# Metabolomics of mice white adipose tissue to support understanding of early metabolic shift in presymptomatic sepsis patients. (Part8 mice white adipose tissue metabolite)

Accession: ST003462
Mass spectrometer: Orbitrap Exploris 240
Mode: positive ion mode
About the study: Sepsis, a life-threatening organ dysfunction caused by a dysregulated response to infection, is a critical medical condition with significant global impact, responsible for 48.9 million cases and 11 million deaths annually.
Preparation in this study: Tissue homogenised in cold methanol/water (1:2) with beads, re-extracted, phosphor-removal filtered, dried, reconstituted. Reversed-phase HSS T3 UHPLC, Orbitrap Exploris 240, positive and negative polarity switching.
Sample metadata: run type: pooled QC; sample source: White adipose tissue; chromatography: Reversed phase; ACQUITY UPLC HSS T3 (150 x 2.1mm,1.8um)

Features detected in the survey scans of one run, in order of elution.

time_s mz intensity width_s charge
784 230.183 7.9e4 4 -
784 291.195 8.3e4 45 -
784 237.185 7.4e4 18 -
785 206.089 9.2e4 62 -
786 300.290 7.6e4 16 -
786 540.447 2.4e5 7 1
786 323.916 1.1e5 186 -
786 804.489 7.4e4 18 -
786 253.142 7.3e4 7 -
787 716.552 9.1e4 8 -
787 135.117 8.3e4 152 -
788 70.073 8.0e4 113 -
788 431.777 7.5e4 10 -
788 88.022 7.5e4 27 -
789 672.526 1.7e5 9 -
789 127.075 8.5e4 130 -
790 496.421 2.5e5 7 -
790 87.084 1.9e5 3 -
790 532.710 7.3e4 55 -
792 628.499 2.1e5 11 1
792 174.962 7.4e4 90 -
793 565.855 8.2e4 40 -
795 584.473 2.5e5 10 1
795 87.085 1.2e5 4 -
795 408.368 1.0e5 8 -
796 701.410 8.0e4 13 -
797 369.384 8.4e4 7 -
797 197.154 8.3e4 126 -
798 87.084 2.0e5 17 -
798 540.447 2.9e5 10 -
798 551.345 7.8e4 11 -
799 172.170 7.7e4 11 -
800 631.392 8.2e4 51 -
800 570.457 8.0e4 24 -
800 446.802 7.9e4 42 -
800 415.211 7.7e4 30 -
801 313.310 8.4e4 114 -
801 541.451 1.0e5 8 -
801 477.301 9.3e4 31 -
804 496.421 2.7e5 11 1
